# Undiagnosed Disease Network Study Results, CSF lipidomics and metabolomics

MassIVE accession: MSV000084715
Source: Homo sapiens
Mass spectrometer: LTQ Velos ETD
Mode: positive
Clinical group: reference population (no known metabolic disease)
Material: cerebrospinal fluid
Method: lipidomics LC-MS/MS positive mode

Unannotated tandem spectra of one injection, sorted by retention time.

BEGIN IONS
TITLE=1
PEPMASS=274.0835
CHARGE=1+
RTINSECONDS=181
133.083 100
159.080 11
134.086 7
114.066 4
END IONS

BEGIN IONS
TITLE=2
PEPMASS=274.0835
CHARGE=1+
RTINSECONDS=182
256.949 100
133.067 19
134.060 5
END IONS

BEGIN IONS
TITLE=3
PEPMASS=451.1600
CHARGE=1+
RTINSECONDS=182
395.101 100
331.130 96
387.193 48
433.154 48
377.091 43
451.163 40
165.031 17
339.039 14
231.078 8
369.182 7
175.015 6
394.089 6
321.028 5
350.982 5
313.120 5
260.992 5
275.068 4
END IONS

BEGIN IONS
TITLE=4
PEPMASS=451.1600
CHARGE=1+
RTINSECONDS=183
395.042 100
387.132 21
433.090 20
394.077 14
END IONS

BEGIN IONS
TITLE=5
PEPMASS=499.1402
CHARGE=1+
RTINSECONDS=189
443.078 100
387.016 29
213.008 22
245.094 19
189.031 14
499.141 13
198.992 13
331.086 6
END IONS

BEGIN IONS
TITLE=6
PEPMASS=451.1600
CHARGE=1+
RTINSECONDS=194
331.130 100
395.102 88
387.193 52
433.154 49
377.091 42
451.164 38
165.031 16
339.040 13
369.183 8
231.078 7
321.029 6
313.120 5
175.015 5
275.068 4
117.010 4
135.020 3
END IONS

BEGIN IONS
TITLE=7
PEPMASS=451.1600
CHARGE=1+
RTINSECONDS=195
395.045 100
387.199 54
433.105 44
331.120 4
END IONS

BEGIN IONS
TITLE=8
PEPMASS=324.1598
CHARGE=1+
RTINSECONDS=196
291.178 100
98.987 48
306.195 31
265.221 29
307.188 21
292.063 18
264.188 13
263.254 13
279.103 11
294.154 11
305.235 8
260.133 7
296.226 6
288.122 6
266.093 4
219.184 4
281.115 4
248.193 4
END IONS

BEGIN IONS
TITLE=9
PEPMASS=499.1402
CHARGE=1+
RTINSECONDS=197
443.078 100
245.094 32
387.016 31
189.031 23
198.992 19
499.141 9
213.008 4
END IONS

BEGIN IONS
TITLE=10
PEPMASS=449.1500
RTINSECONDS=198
393.086 100
337.023 34
449.146 21
260.992 9
END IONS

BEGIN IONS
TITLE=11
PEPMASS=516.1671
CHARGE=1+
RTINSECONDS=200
401.214 100
443.077 20
358.150 7
133.086 5
275.946 5
332.746 4
133.013 4
432.384 4
349.258 4
100.966 4
191.122 3
205.851 3
261.907 3
348.266 3
427.089 3
END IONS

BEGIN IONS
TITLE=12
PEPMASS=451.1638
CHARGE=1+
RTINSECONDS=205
395.086 100
387.166 52
433.140 44
331.101 4
END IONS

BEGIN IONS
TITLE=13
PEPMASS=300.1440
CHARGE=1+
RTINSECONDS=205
282.176 100
283.154 80
268.228 41
269.261 41
264.266 25
272.272 18
257.184 16
212.180 16
281.287 14
258.182 10
160.089 10
237.190 9
200.146 9
265.270 8
226.242 7
255.205 7
242.146 7
207.152 6
END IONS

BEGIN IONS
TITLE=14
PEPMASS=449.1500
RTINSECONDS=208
393.086 100
337.023 34
449.148 24
260.992 9
END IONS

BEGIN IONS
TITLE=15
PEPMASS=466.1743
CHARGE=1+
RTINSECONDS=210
434.157 100
332.133 80
388.197 54
378.094 31
393.085 25
331.130 25
370.186 16
466.179 16
377.093 13
410.123 12
394.204 10
433.154 6
337.024 6
449.179 4
117.010 4
181.026 4
453.547 4
231.077 4
END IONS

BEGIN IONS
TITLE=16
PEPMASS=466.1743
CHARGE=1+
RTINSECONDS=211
449.185 100
434.153 36
410.130 16
388.191 16
448.501 10
409.170 5
433.192 3
381.068 3
END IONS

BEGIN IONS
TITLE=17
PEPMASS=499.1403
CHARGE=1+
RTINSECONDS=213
443.078 100
245.094 35
387.016 31
189.031 25
198.992 20
499.141 8
END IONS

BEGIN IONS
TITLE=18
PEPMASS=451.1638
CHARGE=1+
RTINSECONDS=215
395.095 100
387.221 50
433.161 44
331.138 4
END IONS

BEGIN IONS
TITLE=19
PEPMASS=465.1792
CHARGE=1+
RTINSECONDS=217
433.129 100
387.220 63
409.145 57
331.127 4
377.176 3
END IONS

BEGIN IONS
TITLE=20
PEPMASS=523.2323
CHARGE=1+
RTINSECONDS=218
465.092 100
463.043 33
505.335 21
506.247 13
211.120 9
491.231 8
487.201 7
504.357 7
479.098 6
516.976 6
433.013 6
438.129 6
443.701 5
481.128 4
321.126 4
239.121 3
END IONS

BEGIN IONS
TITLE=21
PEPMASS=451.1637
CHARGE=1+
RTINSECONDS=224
395.069 100
387.173 55
433.134 45
331.165 4
395.707 3
END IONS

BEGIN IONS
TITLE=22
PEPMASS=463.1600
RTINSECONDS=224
407.102 100
351.039 21
275.008 16
END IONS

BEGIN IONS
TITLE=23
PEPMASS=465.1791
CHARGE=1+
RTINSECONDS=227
433.134 100
387.158 67
409.113 34
331.131 4
408.277 3
END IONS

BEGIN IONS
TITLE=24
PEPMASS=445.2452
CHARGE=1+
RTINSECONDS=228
271.205 100
445.246 64
316.183 40
165.091 26
253.195 25
133.086 20
315.178 18
300.143 11
278.219 11
166.094 10
429.397 10
291.196 9
104.948 7
END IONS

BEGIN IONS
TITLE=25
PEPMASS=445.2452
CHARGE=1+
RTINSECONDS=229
428.329 100
427.355 52
271.186 21
429.227 12
385.105 6
409.165 3
413.254 3
END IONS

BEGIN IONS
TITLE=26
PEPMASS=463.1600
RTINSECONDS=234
407.102 100
463.165 38
351.039 19
275.008 14
END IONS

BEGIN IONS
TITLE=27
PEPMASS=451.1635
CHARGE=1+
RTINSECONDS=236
395.032 100
387.166 48
433.113 43
331.107 4
END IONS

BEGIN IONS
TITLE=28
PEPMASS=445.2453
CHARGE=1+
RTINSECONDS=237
428.324 100
427.322 57
429.186 22
406.991 6
385.192 6
353.405 5
173.186 5
341.089 5
409.250 4
249.152 4
315.293 4
360.243 4
237.028 4
325.258 3
END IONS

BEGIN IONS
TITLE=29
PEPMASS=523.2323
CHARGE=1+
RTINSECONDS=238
465.115 100
462.913 11
506.304 8
505.336 4
514.921 3
END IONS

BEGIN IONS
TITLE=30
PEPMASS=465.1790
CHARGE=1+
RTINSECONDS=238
433.146 100
387.182 64
409.126 44
331.228 4
408.225 3
END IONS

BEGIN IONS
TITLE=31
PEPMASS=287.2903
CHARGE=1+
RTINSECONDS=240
147.068 100
128.023 13
104.080 10
269.235 6
END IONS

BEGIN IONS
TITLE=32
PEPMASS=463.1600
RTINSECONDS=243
407.102 100
351.039 20
275.008 12
END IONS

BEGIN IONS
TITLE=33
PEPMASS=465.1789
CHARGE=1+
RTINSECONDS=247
433.130 100
387.203 64
409.123 43
331.135 4
408.320 4
END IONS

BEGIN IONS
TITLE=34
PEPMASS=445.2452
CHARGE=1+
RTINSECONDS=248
428.264 100
427.194 40
429.245 14
387.148 4
371.315 3
END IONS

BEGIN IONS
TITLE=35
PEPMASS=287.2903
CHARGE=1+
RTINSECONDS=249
147.048 100
287.287 43
128.079 11
104.052 9
159.188 4
269.184 4
END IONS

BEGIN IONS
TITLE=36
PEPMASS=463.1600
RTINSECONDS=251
407.102 100
463.164 28
351.039 17
275.008 10
END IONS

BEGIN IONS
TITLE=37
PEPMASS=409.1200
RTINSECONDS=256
377.080 100
331.139 65
END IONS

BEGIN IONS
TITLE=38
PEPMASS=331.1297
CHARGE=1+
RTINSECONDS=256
275.060 100
175.006 71
231.042 43
83.079 11
227.020 10
313.170 7
180.987 7
101.085 5
END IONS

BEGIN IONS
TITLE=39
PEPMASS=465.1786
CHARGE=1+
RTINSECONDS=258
433.113 100
387.179 66
409.122 56
408.379 4
331.106 4
END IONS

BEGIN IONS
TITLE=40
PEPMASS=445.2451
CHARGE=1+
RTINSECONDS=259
427.430 100
429.166 88
385.224 45
428.341 39
335.133 22
409.245 20
397.133 19
387.173 18
426.318 17
167.082 13
411.489 12
412.103 11
402.176 9
325.131 8
281.084 8
333.122 8
382.179 7
399.381 7
END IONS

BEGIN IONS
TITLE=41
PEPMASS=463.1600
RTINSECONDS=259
407.102 100
463.164 27
351.039 18
275.008 9
END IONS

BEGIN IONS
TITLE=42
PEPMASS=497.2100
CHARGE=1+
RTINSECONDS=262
245.094 100
401.208 54
197.057 52
301.156 35
189.031 20
97.005 17
419.219 16
241.062 14
447.169 12
440.132 12
370.186 12
167.047 8
441.134 7
391.107 6
149.036 6
314.123 5
371.189 4
409.117 4
END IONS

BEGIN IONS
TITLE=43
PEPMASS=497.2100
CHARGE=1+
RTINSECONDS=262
419.203 100
465.181 53
401.258 42
479.219 26
447.175 23
197.058 14
441.172 13
440.195 10
301.165 3
END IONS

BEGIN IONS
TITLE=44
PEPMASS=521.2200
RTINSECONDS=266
409.174 100
434.155 66
351.027 39
425.132 39
443.147 36
95.085 33
320.871 29
221.140 29
381.154 28
481.542 26
396.359 25
292.900 24
97.026 23
398.984 23
437.714 23
END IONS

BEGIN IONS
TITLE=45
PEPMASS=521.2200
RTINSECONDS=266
434.188 100
465.166 86
485.167 78
503.310 76
504.360 56
461.146 43
433.037 42
464.470 28
444.240 19
489.207 17
483.109 17
502.670 16
376.989 16
409.216 13
369.109 12
388.132 12
453.360 11
463.226 10
END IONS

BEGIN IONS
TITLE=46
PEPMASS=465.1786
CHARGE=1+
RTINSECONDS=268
433.144 100
387.202 66
409.137 26
331.145 5
408.220 4
END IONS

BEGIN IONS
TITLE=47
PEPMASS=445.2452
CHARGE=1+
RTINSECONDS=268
428.709 100
403.143 78
385.064 67
427.298 59
341.120 47
387.113 45
388.185 39
272.259 34
377.271 30
436.743 29
356.277 28
250.020 27
315.377 27
409.396 24
191.212 24
231.226 23
179.045 23
333.016 22
END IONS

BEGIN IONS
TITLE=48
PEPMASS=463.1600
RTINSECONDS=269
407.102 100
463.164 25
351.039 17
275.008 9
END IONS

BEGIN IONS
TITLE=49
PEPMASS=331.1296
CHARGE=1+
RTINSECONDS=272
275.047 100
175.020 64
231.066 40
83.072 9
227.016 8
181.025 7
313.239 5
101.084 4
303.341 3
END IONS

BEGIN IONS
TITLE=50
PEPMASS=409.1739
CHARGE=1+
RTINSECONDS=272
409.168 100
377.087 14
331.144 10
352.075 4
353.038 4
351.012 2
391.257 1
245.168 1
END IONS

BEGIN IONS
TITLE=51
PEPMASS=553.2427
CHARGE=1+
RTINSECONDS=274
495.190 100
439.127 53
369.186 12
375.901 7
321.091 7
134.923 7
368.183 7
208.064 7
136.964 7
252.731 7
274.999 7
241.146 6
278.983 6
451.184 6
233.794 6
508.877 6
241.164 6
END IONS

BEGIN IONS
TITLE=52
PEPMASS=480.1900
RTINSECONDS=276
463.134 100
425.119 18
471.760 17
423.102 5
472.446 4
424.123 4
END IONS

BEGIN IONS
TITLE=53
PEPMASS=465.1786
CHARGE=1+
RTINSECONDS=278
433.144 100
387.164 67
409.106 51
331.110 5
END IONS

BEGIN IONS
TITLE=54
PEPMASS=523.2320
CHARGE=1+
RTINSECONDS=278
465.226 100
463.044 40
485.077 30
467.081 21
505.211 13
464.182 12
493.087 10
487.098 7
448.551 7
385.220 6
506.123 6
481.231 6
343.148 5
316.953 5
387.130 4
504.596 4
466.347 4
467.876 3
END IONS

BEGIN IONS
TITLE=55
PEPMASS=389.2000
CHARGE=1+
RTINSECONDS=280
333.136 100
332.133 30
389.198 16
277.073 6
175.015 6
233.084 5
176.019 4
177.020 4
232.081 4
331.132 4
END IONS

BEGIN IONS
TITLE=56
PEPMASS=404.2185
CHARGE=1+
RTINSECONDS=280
349.118 100
387.374 68
151.171 22
330.027 21
162.061 16
396.402 15
191.109 15
372.271 13
265.021 12
346.310 11
311.720 9
133.166 9
376.207 8
263.088 8
348.126 8
306.906 8
298.055 7
344.268 7
END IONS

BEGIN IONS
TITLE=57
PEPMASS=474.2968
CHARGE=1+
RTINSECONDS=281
356.159 100
387.098 78
300.158 63
467.780 36
456.336 33
417.988 28
331.202 17
457.249 14
371.155 11
414.230 9
426.296 8
329.108 8
439.319 8
386.237 8
388.195 7
398.921 7
384.978 5
455.169 5
END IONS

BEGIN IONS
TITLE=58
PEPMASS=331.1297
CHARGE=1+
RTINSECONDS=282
275.045 100
174.962 79
231.054 42
226.978 11
181.099 7
101.072 4
313.220 4
END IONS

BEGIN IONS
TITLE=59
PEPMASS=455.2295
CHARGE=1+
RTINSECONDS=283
331.130 100
387.192 57
177.026 5
130.101 5
301.708 5
372.053 5
211.751 5
315.265 5
178.010 5
157.858 4
93.956 4
314.276 4
END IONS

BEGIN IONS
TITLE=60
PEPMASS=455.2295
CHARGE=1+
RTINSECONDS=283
387.116 100
437.227 21
395.261 9
387.741 6
396.394 5
438.275 5
436.517 4
419.100 4
397.205 4
425.138 3
END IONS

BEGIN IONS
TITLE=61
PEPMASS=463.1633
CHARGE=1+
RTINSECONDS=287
407.084 100
274.964 34
351.013 16
406.223 8
445.307 7
245.097 5
253.129 4
402.982 4
405.242 4
189.053 4
END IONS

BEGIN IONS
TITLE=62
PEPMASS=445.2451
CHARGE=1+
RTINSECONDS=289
426.675 100
429.276 55
389.208 49
401.261 40
360.190 36
427.508 36
333.205 30
385.057 28
363.142 25
307.306 24
267.267 23
386.178 23
409.324 22
428.160 21
387.164 20
212.846 19
382.179 14
340.844 13
END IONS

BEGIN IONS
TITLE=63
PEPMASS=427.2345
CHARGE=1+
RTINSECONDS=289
315.224 100
409.313 64
185.163 49
269.211 36
410.384 31
367.245 30
369.307 22
297.271 21
391.145 14
203.142 11
399.010 11
129.122 11
287.189 11
393.272 9
371.257 9
236.974 7
111.125 6
223.123 5
END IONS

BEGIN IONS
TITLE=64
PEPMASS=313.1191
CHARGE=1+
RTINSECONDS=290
257.071 100
83.105 63
138.100 48
174.996 24
153.146 9
227.116 9
139.122 9
295.298 5
END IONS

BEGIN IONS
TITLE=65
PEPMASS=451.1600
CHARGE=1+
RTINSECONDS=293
331.130 100
395.101 91
387.193 57
433.154 55
377.091 44
451.164 43
165.031 15
339.039 13
369.182 8
231.078 7
321.029 7
175.015 6
313.120 5
275.068 4
117.010 3
END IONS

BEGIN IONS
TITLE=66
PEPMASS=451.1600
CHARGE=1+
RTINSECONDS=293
395.128 100
387.199 61
433.143 51
394.233 12
331.139 5
END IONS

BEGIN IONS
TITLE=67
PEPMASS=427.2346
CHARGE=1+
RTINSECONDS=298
315.307 100
409.358 70
269.218 52
185.141 36
367.208 36
410.344 35
297.192 17
383.202 17
287.200 15
203.199 13
371.100 13
391.077 11
369.106 11
385.143 10
386.377 9
273.088 7
171.094 7
313.365 7
END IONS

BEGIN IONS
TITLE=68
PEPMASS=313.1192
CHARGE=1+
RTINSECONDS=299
257.055 100
83.091 57
175.040 26
295.329 18
227.063 10
253.263 6
271.156 5
294.725 5
285.247 5
267.244 4
231.130 4
281.170 4
283.188 3
END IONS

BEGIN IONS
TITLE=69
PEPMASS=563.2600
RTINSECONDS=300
507.212 100
545.354 37
546.280 24
451.241 18
505.323 11
503.159 10
506.541 8
478.400 7
554.211 6
527.143 6
544.455 6
449.130 6
465.259 5
521.318 5
531.265 5
520.318 4
504.142 3
495.096 3
END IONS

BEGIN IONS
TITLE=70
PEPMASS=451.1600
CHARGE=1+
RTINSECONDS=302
331.130 100
395.101 88
387.193 55
433.154 54
377.091 43
451.164 40
165.031 16
339.040 12
369.182 8
231.078 7
321.029 6
175.015 5
313.120 5
275.068 4
260.992 4
135.021 3
117.010 3
394.088 3
END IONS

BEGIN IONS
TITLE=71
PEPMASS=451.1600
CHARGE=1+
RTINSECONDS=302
395.079 100
387.173 57
433.113 47
394.270 17
331.124 5
393.113 3
END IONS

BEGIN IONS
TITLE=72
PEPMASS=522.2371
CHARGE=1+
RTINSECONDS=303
449.084 100
505.254 32
466.155 14
467.235 4
464.196 4
516.130 4
END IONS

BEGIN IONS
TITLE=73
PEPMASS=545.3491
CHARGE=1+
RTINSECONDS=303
489.120 100
96.080 61
97.084 14
425.146 12
485.097 9
120.080 7
134.017 6
END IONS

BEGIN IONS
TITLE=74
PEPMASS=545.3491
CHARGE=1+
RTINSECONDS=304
489.150 100
485.121 17
527.295 14
487.302 8
528.288 6
488.281 6
509.254 5
526.552 4
513.425 4
502.139 4
503.231 3
478.523 3
500.494 3
END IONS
